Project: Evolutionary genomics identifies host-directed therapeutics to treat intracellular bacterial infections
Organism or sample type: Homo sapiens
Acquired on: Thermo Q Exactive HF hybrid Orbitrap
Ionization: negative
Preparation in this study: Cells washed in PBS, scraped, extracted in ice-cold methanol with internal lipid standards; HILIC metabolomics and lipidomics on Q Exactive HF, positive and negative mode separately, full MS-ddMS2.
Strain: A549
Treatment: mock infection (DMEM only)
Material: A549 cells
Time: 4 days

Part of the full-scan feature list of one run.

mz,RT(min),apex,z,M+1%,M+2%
397.227,7.32,1.9e5,-,-,-
912.672,7.32,1.4e6,1,79,-
720.617,7.32,7.1e5,1,48,-
236.105,7.32,5.0e5,-,-,-
626.549,7.32,4.6e5,-,-,-
613.553,7.32,4.4e5,-,-,-
301.787,7.32,3.5e5,-,-,-
634.579,7.32,3.0e5,-,-,-
265.148,7.33,1.2e6,1,16,-
527.448,7.33,1.2e6,1,39,-
339.200,7.33,6.3e5,1,23,-
955.712,7.33,4.8e5,1,69,-
713.606,7.33,3.7e5,1,44,-
896.681,7.33,3.3e5,-,-,-
909.676,7.33,3.3e5,-,-,-
675.391,7.33,3.1e5,-,-,-
854.593,7.33,2.9e5,-,-,-
593.566,7.33,2.4e5,1,46,-
850.669,7.33,2.3e5,-,-,-
672.556,7.33,1.9e5,-,-,-
325.184,7.34,1.1e6,1,24,-
941.696,7.34,4.9e5,-,-,-
694.602,7.34,4.4e5,-,-,-
799.665,7.34,3.7e5,1,52,-
717.569,7.34,3.0e5,1,47,-
827.672,7.34,2.1e5,-,-,-
843.596,7.34,1.8e5,-,-,-
882.665,7.35,3.7e5,-,-,-
715.553,7.35,3.1e5,-,-,-
862.702,7.35,2.5e5,-,-,-
760.516,7.35,2.0e5,-,-,-
749.363,7.36,7.3e5,1,31,-
685.542,7.36,6.6e5,-,-,-
353.200,7.36,3.0e5,-,-,-
671.527,7.36,2.9e5,-,-,-
393.296,7.36,2.9e5,-,-,-
893.699,7.36,2.8e5,-,-,-
915.682,7.36,2.8e5,-,-,-
892.701,7.36,2.7e5,-,-,-
1131.765,7.36,2.4e5,1,71,-
877.685,7.36,2.1e5,-,-,-
855.596,7.36,2.0e5,-,-,-
311.296,7.36,1.8e5,-,-,-
742.577,7.36,1.3e6,1,45,16
664.590,7.36,1.3e6,1,59,19
847.650,7.36,1.0e6,-,-,-
742.334,7.36,9.4e5,1,44,50
638.574,7.36,8.8e5,1,66,-
309.174,7.36,4.6e5,1,24,-
1007.734,7.36,4.0e5,1,63,-
922.661,7.36,3.7e5,-,-,-
618.583,7.36,3.3e5,-,-,-
673.482,7.36,3.2e5,-,-,-
1595.282,7.36,3.2e5,1,98,-
866.340,7.36,2.8e5,1,70,-
777.594,7.36,2.3e5,-,-,-
723.561,7.36,2.1e5,-,-,-
445.261,7.36,1.9e5,-,-,-
668.580,7.36,1.7e5,-,-,-
808.667,7.37,1.6e6,1,67,19
851.674,7.37,1.2e6,1,49,17
628.545,7.37,7.8e5,1,48,40
768.593,7.37,6.4e5,1,44,-
936.676,7.37,6.2e5,1,62,-
661.591,7.37,5.5e5,1,43,-
1590.265,7.37,5.1e5,1,92,57
367.244,7.37,3.5e5,-,-,-
1582.262,7.37,3.3e5,1,93,62
592.568,7.37,2.6e5,-,-,-
693.624,7.37,2.4e5,-,-,-
816.578,7.37,2.2e5,-,-,-
1564.249,7.37,2.1e5,-,-,-
473.283,7.37,2.0e5,-,-,-
846.372,7.37,1.9e5,-,-,-
381.374,7.37,1.8e5,-,-,-
950.693,7.38,8.1e5,1,55,-
806.608,7.38,8.0e5,1,70,28
695.597,7.38,7.9e5,1,37,-
782.652,7.38,5.7e5,1,55,-
635.576,7.38,3.8e5,-,-,-
301.797,7.38,2.6e5,-,-,-
416.022,7.38,2.2e5,-,-,-
840.575,7.38,1.9e5,-,-,-
333.280,7.38,1.9e5,-,-,-
633.344,7.38,1.8e5,-,-,-
654.563,7.38,1.0e6,-,-,-
857.406,7.38,7.3e5,1,42,-
685.575,7.38,4.4e5,-,-,-
924.675,7.38,3.7e5,-,-,-
854.432,7.38,3.5e5,1,63,-
840.415,7.38,3.4e5,-,-,-
818.631,7.39,1.4e6,1,62,43
862.597,7.39,5.2e5,1,45,-
952.704,7.39,5.2e5,-,-,-
938.689,7.39,3.6e5,-,-,-
669.581,7.39,3.1e5,-,-,-
923.664,7.39,2.4e5,-,-,-
640.575,7.39,2.2e5,-,-,-
1565.253,7.39,1.9e5,1,106,-
619.583,7.39,1.8e5,-,-,-
896.645,7.39,1.8e5,-,-,-
792.593,7.40,3.0e5,1,45,-
866.591,7.41,2.0e5,-,-,-
940.687,7.41,2.0e5,-,-,-
953.702,7.41,5.9e5,1,52,-
516.409,7.41,5.3e5,1,31,-
636.596,7.41,4.8e5,1,52,-
694.396,7.41,4.0e5,1,28,-
762.404,7.41,2.2e5,-,-,-
779.394,7.42,2.5e5,1,49,-
930.623,7.42,2.2e5,-,-,-
889.675,7.42,1.7e5,-,-,-
622.579,7.43,5.0e5,-,-,-
894.707,7.44,3.5e5,1,73,-
904.608,7.44,2.0e5,-,-,-
687.606,7.45,1.5e6,1,46,10
967.712,7.45,2.3e5,-,-,-
644.600,7.46,9.7e5,1,48,11
880.607,7.46,4.5e5,-,-,-
824.421,7.46,3.9e5,1,37,-
872.641,7.46,3.3e5,1,76,103
826.626,7.46,2.9e5,1,44,-
1150.784,7.46,2.0e5,1,79,-
734.635,7.46,1.9e5,1,60,-
758.593,7.46,1.2e6,1,51,-
1210.806,7.46,9.2e5,1,66,27
941.697,7.46,7.4e5,1,61,18
677.538,7.46,4.0e5,1,53,-
838.437,7.46,3.1e5,1,51,-
1196.791,7.46,2.9e5,-,-,-
841.411,7.46,2.8e5,1,43,-
720.617,7.46,2.6e5,1,52,-
745.612,7.46,2.1e5,-,-,-
776.643,7.46,1.8e5,-,-,-
728.633,7.47,1.6e6,1,45,-
862.667,7.47,5.0e5,1,56,18
776.398,7.47,3.9e5,1,34,-
223.028,7.47,2.6e5,-,-,-
904.682,7.47,2.1e5,-,-,-
732.579,7.47,2.1e5,-,-,-
891.676,7.47,1.7e5,-,-,-
730.613,7.47,1.7e5,-,-,-
804.583,7.48,5.8e5,1,56,-
785.650,7.48,4.0e5,1,57,-
835.652,7.48,2.9e5,1,49,-
881.611,7.48,2.6e5,-,-,-
301.789,7.49,4.0e5,-,-,-
702.617,7.49,3.3e5,1,62,-
661.591,7.49,3.2e5,1,27,-
870.664,7.49,8.3e5,-,-,-
1057.750,7.49,6.6e5,1,67,35
910.695,7.49,3.4e5,-,-,-
825.623,7.50,1.0e6,-,-,-
694.601,7.50,3.8e5,-,-,-
861.642,7.50,2.5e5,-,-,-
966.686,7.50,2.2e5,-,-,-
762.588,7.50,1.9e5,1,65,-
871.662,7.51,9.6e5,-,-,-
783.612,7.51,8.3e5,-,-,-
824.664,7.51,4.8e5,-,-,-
648.594,7.51,4.1e5,1,39,-
732.625,7.51,2.5e5,-,-,-
684.572,7.52,6.5e5,-,-,-
301.794,7.52,3.8e5,-,-,-
734.613,7.52,3.5e5,-,-,-
830.605,7.52,2.1e5,-,-,-
876.659,7.52,9.5e5,1,43,-
715.554,7.53,3.8e5,-,-,-
954.687,7.54,5.8e5,-,-,-
1083.765,7.54,4.9e5,-,-,-
901.674,7.54,3.6e5,-,-,-
926.652,7.54,3.0e5,-,-,-
729.569,7.55,5.9e5,-,-,-
914.687,7.55,3.8e5,-,-,-
732.544,7.55,2.6e5,1,59,-
786.503,7.55,1.9e5,-,-,-
915.723,7.55,1.7e5,1,75,-
848.639,7.55,1.7e6,1,56,51
834.662,7.55,1.1e6,1,58,19
896.699,7.55,4.8e5,-,-,-
940.667,7.55,4.4e5,1,57,-
711.558,7.55,3.3e5,-,-,-
712.557,7.55,3.2e5,1,48,-
885.438,7.55,2.3e5,1,54,-
716.557,7.55,2.3e5,-,-,-
820.646,7.56,9.7e5,1,50,13
892.674,7.56,4.5e5,1,68,23
955.690,7.56,3.1e5,-,-,-
897.679,7.56,3.0e5,-,-,-
806.609,7.57,7.0e5,-,-,-
958.694,7.57,3.2e5,-,-,-
697.543,7.57,3.1e5,-,-,-
832.623,7.57,2.8e5,1,65,-
786.460,7.57,2.4e5,1,43,-
761.627,7.57,1.8e5,-,-,-
971.708,7.58,6.1e5,1,52,16
871.702,7.58,4.4e5,-,-,-
1084.768,7.58,3.8e5,-,-,-
1220.826,7.58,3.6e5,1,68,-
675.667,7.58,3.0e5,1,44,-
815.663,7.58,3.0e5,1,51,-
865.659,7.58,2.6e5,-,-,-
762.403,7.58,1.8e5,1,41,-
885.712,7.59,5.4e5,-,-,-
957.692,7.59,5.3e5,-,-,-
826.400,7.59,2.3e5,-,-,-
1135.789,7.59,2.2e5,1,45,-
1182.802,7.59,2.0e5,-,-,-
794.609,7.59,2.0e5,-,-,-
1276.813,7.60,2.6e5,1,88,-
437.437,7.60,2.5e5,1,43,-
651.606,7.61,1.2e6,1,49,13
661.543,7.61,4.6e5,-,-,-
1048.753,7.61,3.4e5,1,62,25
647.527,7.61,2.4e5,1,55,-
683.594,7.61,2.2e5,-,-,-
812.384,7.61,1.7e5,-,-,-
687.606,7.61,9.8e5,1,39,-
1180.796,7.61,9.1e5,1,54,-
644.600,7.61,5.6e5,1,42,-
942.679,7.61,5.5e5,-,-,-
657.581,7.61,4.1e5,-,-,-
713.605,7.61,4.1e5,1,46,-
709.550,7.61,3.6e5,-,-,-
1134.784,7.61,3.3e5,-,-,-
559.348,7.61,2.2e5,-,-,-
751.569,7.61,1.8e5,1,61,-
728.630,7.62,1.4e6,1,49,21
637.590,7.62,1.0e6,1,40,-
804.583,7.62,4.8e5,1,72,-
870.706,7.62,3.8e5,-,-,-
692.558,7.63,6.5e5,-,-,-
863.648,7.63,4.3e5,1,60,-
844.692,7.63,3.1e5,-,-,-
708.547,7.64,8.2e5,-,-,-
928.663,7.64,5.6e5,1,62,-
843.660,7.64,5.3e5,-,-,-
627.559,7.64,4.0e5,1,40,25
634.590,7.64,3.1e5,1,45,-
836.628,7.64,2.3e5,-,-,-
830.675,7.64,1.8e5,-,-,-
661.591,7.64,1.8e5,-,-,-
688.554,7.64,7.4e5,1,43,-
733.612,7.64,7.4e5,-,-,-
898.699,7.64,6.8e5,1,51,-
681.524,7.64,4.0e5,-,-,-
943.682,7.64,3.7e5,-,-,-
849.625,7.64,2.4e5,-,-,-
694.600,7.64,1.9e5,-,-,-
691.555,7.65,1.2e6,-,-,-
665.538,7.65,6.2e5,-,-,-
664.590,7.65,3.5e5,-,-,-
683.529,7.65,2.4e5,1,43,-
983.735,7.66,4.3e5,1,70,25
885.677,7.66,3.9e5,-,-,-
684.571,7.66,3.9e5,1,60,41
780.566,7.66,3.6e5,-,-,-
734.560,7.66,2.2e5,-,-,-
867.670,7.66,4.0e5,-,-,-
730.579,7.66,3.7e5,-,-,-
702.611,7.66,2.8e5,-,-,-
711.633,7.66,1.8e5,-,-,-
711.591,7.67,1.2e6,1,46,-
910.694,7.67,5.1e5,1,70,-
896.678,7.67,3.8e5,-,-,-
920.599,7.67,1.8e5,1,62,-
880.682,7.68,8.5e5,1,64,-
724.646,7.68,6.6e5,1,43,-
508.350,7.68,4.6e5,-,-,-
841.571,7.68,2.3e5,-,-,-
680.555,7.68,2.2e5,-,-,-
748.659,7.68,1.8e5,-,-,-
845.610,7.68,1.8e5,-,-,-
857.407,7.68,1.7e5,-,-,-
838.596,7.69,8.6e5,1,51,15
783.369,7.69,2.1e5,1,41,-
792.583,7.69,2.0e5,1,75,-
713.572,7.69,1.8e5,-,-,-
668.578,7.70,8.9e5,-,-,-
866.666,7.70,5.9e5,-,-,-
394.263,7.70,5.8e5,1,30,-
702.602,7.70,2.8e5,-,-,-
824.581,7.70,2.7e5,1,51,-
819.591,7.70,2.4e5,1,50,-
781.570,7.70,2.2e5,-,-,-
678.606,7.70,1.1e6,1,56,16
859.660,7.70,9.8e5,-,-,-
812.620,7.70,6.0e5,1,52,15
864.611,7.70,3.4e5,1,36,-
746.595,7.70,2.5e5,-,-,-
632.599,7.70,2.2e5,1,59,-
802.623,7.70,1.9e5,-,-,-
832.649,7.71,5.6e5,1,47,49
675.607,7.71,4.8e5,1,34,-
938.689,7.71,3.4e5,-,-,-
796.578,7.71,2.3e5,1,72,-
737.608,7.71,2.2e5,-,-,-
642.561,7.71,2.2e5,1,45,-
864.675,7.71,2.0e5,-,-,-
964.705,7.71,1.9e5,1,48,-
862.638,7.71,1.8e5,-,-,-
882.708,7.72,7.5e5,-,-,-
843.680,7.72,4.2e5,-,-,-
847.698,7.72,3.4e5,1,54,-
839.675,7.72,2.0e5,1,61,-
978.719,7.72,1.9e5,1,54,-
669.581,7.72,1.2e6,1,44,15
981.729,7.72,5.2e5,1,68,-
967.712,7.72,5.1e5,1,67,25
716.632,7.72,4.8e5,-,-,-
786.603,7.72,2.8e5,1,59,-
666.605,7.73,6.1e5,-,-,-
750.587,7.73,5.7e5,1,43,-
796.667,7.73,3.0e5,1,62,-
888.717,7.74,1.1e6,1,51,-
806.608,7.74,8.9e5,1,61,-
842.675,7.74,8.2e5,-,-,-
720.627,7.74,8.1e5,1,40,-
652.589,7.74,2.7e5,1,50,-
684.607,7.74,2.1e5,-,-,-
721.611,7.75,3.9e5,-,-,-
1018.743,7.75,2.3e5,1,63,-
708.545,7.75,1.3e6,1,48,-
1009.750,7.75,6.5e5,1,67,23
344.136,7.75,4.8e5,-,-,-
667.609,7.75,2.8e5,1,37,-
465.326,7.75,2.1e5,-,-,-
1571.285,7.75,2.0e5,1,101,-
792.431,7.75,1.7e5,-,-,-
888.671,7.76,1.5e6,-,-,-
1032.758,7.76,7.3e5,1,61,29
836.620,7.76,4.6e5,1,50,-
883.711,7.76,3.9e5,-,-,-
825.683,7.76,3.7e5,-,-,-
878.688,7.76,3.0e5,-,-,-
674.611,7.76,2.2e5,-,-,-
972.736,7.76,2.1e5,-,-,-
809.628,7.77,3.2e5,-,-,-
689.626,7.77,2.0e5,-,-,-
434.339,7.77,1.7e5,-,-,-
903.689,7.78,1.2e6,-,-,-
704.621,7.78,6.1e5,-,-,-
706.630,7.78,3.8e5,-,-,-
863.705,7.78,2.4e5,-,-,-
694.564,7.78,2.3e5,-,-,-
670.543,7.78,2.3e5,-,-,-
873.630,7.78,2.1e5,-,-,-
958.681,7.78,1.9e5,-,-,-
735.561,7.78,1.8e5,-,-,-
876.680,7.78,1.5e6,1,51,-
759.611,7.78,9.2e5,-,-,-
687.558,7.78,8.2e5,-,-,-
731.585,7.78,7.4e5,1,63,-
718.637,7.78,6.4e5,1,56,-
681.525,7.78,5.1e5,-,-,-
927.684,7.78,4.6e5,-,-,-
850.672,7.78,4.0e5,1,79,-
714.570,7.78,3.4e5,1,34,-
1573.295,7.78,2.9e5,1,61,-
749.651,7.78,2.3e5,-,-,-
805.626,7.78,2.1e5,-,-,-
1597.299,7.78,2.0e5,1,97,-
683.523,7.78,1.9e5,1,53,-
973.738,7.78,1.8e5,-,-,-
717.569,7.79,7.2e5,1,42,21
637.542,7.79,5.1e5,1,38,-
673.543,7.79,4.3e5,1,56,-
873.242,7.79,1.8e5,-,-,-
707.638,7.80,2.4e5,-,-,-
956.715,7.81,1.2e6,1,31,-
784.620,7.81,7.5e5,1,48,-
849.665,7.81,7.3e5,-,-,-
748.649,7.81,5.0e5,-,-,-
1035.765,7.81,4.5e5,1,61,-
401.291,7.81,4.2e5,-,-,-
734.633,7.81,3.5e5,1,48,-
292.192,7.81,3.2e5,-,-,-
760.615,7.81,3.1e5,-,-,-
897.720,7.81,2.8e5,-,-,-
956.795,7.81,2.1e5,1,56,-
623.526,7.81,1.9e5,-,-,-
852.454,7.81,1.7e5,-,-,-
415.307,7.81,1.2e6,-,-,-
904.695,7.81,4.3e5,1,34,-
943.702,7.81,3.9e5,-,-,-
882.461,7.81,2.3e5,-,-,-
1023.700,7.81,1.9e5,-,-,-
730.413,7.82,5.3e5,1,47,-
868.446,7.82,2.9e5,-,-,-
787.435,7.82,2.0e5,-,-,-
738.626,7.83,3.2e5,1,61,-
680.617,7.83,2.2e5,-,-,-
853.697,7.83,2.1e5,-,-,-
790.435,7.84,7.2e5,1,44,-
619.463,7.84,2.0e5,-,-,-
577.415,7.84,1.9e5,-,-,-
776.604,7.84,1.2e6,1,50,-
898.697,7.84,7.1e5,-,-,-
698.587,7.85,1.5e6,-,-,-
804.451,7.85,7.1e5,1,42,-
